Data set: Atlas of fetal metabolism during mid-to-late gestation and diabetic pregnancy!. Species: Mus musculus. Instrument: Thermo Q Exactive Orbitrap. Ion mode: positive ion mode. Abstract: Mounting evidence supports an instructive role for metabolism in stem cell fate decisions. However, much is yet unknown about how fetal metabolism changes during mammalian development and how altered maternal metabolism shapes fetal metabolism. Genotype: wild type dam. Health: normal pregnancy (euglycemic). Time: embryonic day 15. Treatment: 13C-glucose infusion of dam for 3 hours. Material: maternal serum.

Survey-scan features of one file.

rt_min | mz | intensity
5.97 | 969.472 | 4.0e4
5.97 | 107.830 | 2.8e4
5.97 | 225.115 | 2.7e4
5.97 | 225.086 | 2.7e4
5.97 | 177.024 | 2.3e4
5.97 | 116.024 | 2.3e4
6.02 | 250.050 | 1.7e5
6.02 | 968.806 | 1.6e5
6.02 | 226.044 | 1.5e5
6.02 | 119.049 | 1.1e5
6.02 | 182.106 | 1.0e5
6.02 | 134.057 | 7.6e4
6.02 | 133.066 | 7.1e4
6.02 | 873.427 | 6.4e4
6.02 | 873.727 | 6.0e4
6.02 | 873.327 | 5.4e4
6.02 | 117.087 | 5.4e4
6.02 | 363.153 | 5.3e4
6.02 | 871.724 | 4.8e4
6.02 | 183.077 | 4.5e4
6.02 | 290.158 | 3.8e4
6.02 | 366.129 | 2.5e4
6.02 | 416.026 | 2.2e4
6.02 | 142.086 | 2.0e4
6.08 | 116.038 | 2.9e5
6.08 | 970.142 | 2.7e5
6.08 | 161.091 | 2.0e5
6.08 | 204.062 | 1.8e5
6.08 | 314.133 | 1.8e5
6.08 | 143.081 | 1.6e5
6.08 | 968.360 | 1.6e5
6.08 | 970.030 | 1.4e5
6.08 | 279.100 | 1.3e5
6.08 | 133.101 | 9.7e4
6.08 | 254.122 | 9.2e4
6.08 | 133.044 | 9.1e4
6.08 | 117.077 | 5.9e4
6.08 | 133.021 | 5.5e4
6.08 | 875.331 | 5.4e4
6.08 | 171.016 | 5.4e4
6.08 | 265.113 | 5.1e4
6.08 | 190.143 | 3.7e4
6.08 | 122.066 | 3.6e4
6.08 | 122.117 | 3.6e4
6.08 | 972.924 | 3.5e4
6.08 | 115.083 | 2.5e4
6.08 | 193.133 | 2.3e4
6.08 | 249.120 | 1.7e4
6.13 | 393.167 | 1.3e5
6.13 | 116.080 | 9.4e4
6.13 | 162.103 | 9.0e4
6.13 | 873.527 | 8.2e4
6.13 | 160.139 | 7.1e4
6.13 | 116.060 | 7.0e4
6.13 | 162.095 | 6.6e4
6.13 | 972.367 | 6.5e4
6.13 | 969.251 | 5.9e4
6.13 | 162.101 | 5.2e4
6.13 | 365.173 | 4.8e4
6.13 | 871.925 | 4.5e4
6.13 | 874.030 | 3.9e4
6.13 | 332.144 | 3.5e4
6.13 | 160.146 | 2.9e4
6.13 | 154.158 | 2.6e4
6.13 | 232.117 | 2.6e4
6.13 | 169.122 | 2.5e4
6.13 | 182.065 | 1.8e4
6.18 | 333.167 | 2.6e5
6.18 | 968.583 | 1.4e5
6.18 | 968.471 | 1.4e5
6.18 | 163.109 | 1.3e5
6.18 | 182.017 | 5.5e4
6.18 | 213.084 | 5.3e4
6.18 | 175.057 | 5.3e4
6.18 | 876.634 | 5.2e4
6.18 | 161.130 | 5.0e4
6.18 | 157.097 | 4.5e4
6.18 | 348.175 | 3.0e4
6.18 | 974.036 | 2.9e4
6.18 | 107.817 | 2.2e4
6.18 | 203.102 | 2.1e4
6.18 | 178.035 | 1.7e4
6.18 | 174.112 | 1.7e4
6.23 | 162.119 | 2.3e5
6.23 | 162.165 | 2.1e5
6.23 | 162.117 | 1.4e5
6.23 | 160.186 | 1.2e5
6.23 | 188.034 | 1.2e5
6.23 | 162.084 | 9.6e4
6.23 | 117.068 | 9.4e4
6.23 | 968.916 | 9.1e4
6.23 | 876.735 | 8.3e4
6.23 | 162.121 | 8.3e4
6.23 | 162.098 | 8.1e4
6.23 | 873.626 | 8.0e4
6.23 | 206.044 | 7.2e4
6.23 | 971.477 | 6.2e4
6.23 | 874.930 | 6.0e4
6.23 | 162.123 | 5.5e4
6.23 | 414.225 | 3.1e4
6.23 | 877.237 | 3.0e4
6.23 | 160.120 | 2.9e4
6.23 | 116.143 | 2.8e4
6.23 | 874.830 | 2.7e4
6.23 | 973.925 | 2.5e4
6.23 | 122.095 | 2.4e4
6.23 | 195.122 | 2.3e4
6.28 | 162.091 | 2.8e5
6.28 | 162.105 | 2.7e5
6.28 | 247.128 | 9.6e4
6.28 | 160.112 | 9.5e4
6.28 | 213.063 | 8.2e4
6.28 | 160.156 | 8.1e4
6.28 | 160.080 | 6.2e4
6.28 | 160.140 | 5.5e4
6.28 | 876.533 | 5.4e4
6.28 | 344.132 | 4.8e4
6.28 | 875.734 | 3.6e4
6.28 | 329.094 | 3.3e4
6.28 | 225.120 | 3.0e4
6.28 | 349.207 | 2.8e4
6.28 | 408.176 | 2.6e4
6.28 | 423.181 | 2.4e4
6.28 | 382.199 | 2.3e4
6.28 | 209.068 | 1.7e4
6.34 | 144.101 | 2.1e5
6.34 | 236.123 | 8.5e4
6.34 | 386.194 | 5.4e4
6.34 | 972.701 | 4.9e4
6.34 | 175.132 | 4.8e4
6.34 | 260.073 | 4.6e4
6.34 | 385.127 | 4.1e4
6.34 | 973.814 | 3.5e4
6.34 | 874.732 | 3.2e4
6.34 | 175.099 | 3.0e4
6.34 | 286.118 | 2.9e4
6.34 | 219.071 | 2.4e4
6.34 | 266.122 | 1.9e4
6.39 | 162.058 | 1.9e5
6.39 | 876.433 | 7.1e4
6.39 | 147.022 | 4.7e4
6.39 | 175.047 | 4.6e4
6.39 | 176.104 | 4.1e4
6.39 | 112.076 | 3.4e4
6.39 | 274.109 | 3.1e4
6.45 | 276.143 | 5.2e4
6.45 | 175.045 | 4.0e4
6.45 | 192.122 | 3.1e4
6.45 | 402.104 | 2.7e4
6.50 | 212.129 | 1.0e5
6.50 | 419.137 | 7.2e4
6.50 | 875.129 | 5.3e4
6.50 | 876.133 | 4.9e4
6.50 | 342.201 | 3.9e4
6.50 | 262.128 | 3.9e4
6.50 | 149.128 | 3.7e4
6.50 | 175.083 | 3.0e4
6.50 | 874.330 | 2.9e4
6.50 | 133.097 | 2.3e4
6.55 | 163.053 | 2.4e5
6.55 | 315.157 | 2.0e5
6.55 | 230.101 | 3.9e4
6.55 | 104.099 | 2.0e4
6.61 | 361.170 | 1.1e5
6.61 | 211.088 | 9.8e4
6.61 | 757.012 | 6.4e4
6.61 | 334.138 | 4.3e4
6.61 | 150.075 | 3.0e4
6.61 | 190.118 | 2.5e4
6.61 | 250.073 | 2.2e4
6.61 | 104.059 | 2.0e4
6.67 | 212.014 | 2.1e5
6.67 | 148.060 | 2.0e5
6.67 | 199.036 | 1.4e5
6.67 | 176.127 | 1.2e5
6.67 | 313.982 | 1.1e5
6.67 | 220.081 | 8.5e4
6.67 | 263.110 | 8.2e4
6.67 | 102.128 | 6.5e4
6.67 | 212.136 | 6.3e4
6.67 | 212.055 | 4.7e4
6.67 | 318.937 | 4.6e4
6.67 | 351.157 | 4.5e4
6.67 | 315.078 | 4.4e4
6.67 | 186.062 | 3.7e4
6.71 | 165.075 | 2.6e5
6.71 | 202.068 | 1.3e5
6.71 | 147.065 | 1.2e5
6.71 | 206.132 | 1.2e5
6.71 | 304.085 | 1.2e5
6.71 | 168.076 | 1.0e5
6.71 | 76.040 | 1.0e5
6.71 | 301.073 | 1.0e5
6.71 | 129.054 | 9.6e4
6.71 | 256.102 | 8.9e4
6.71 | 226.108 | 5.2e4
6.71 | 212.078 | 4.7e4
6.71 | 111.044 | 4.1e4
6.71 | 207.097 | 3.3e4
6.71 | 136.042 | 3.1e4
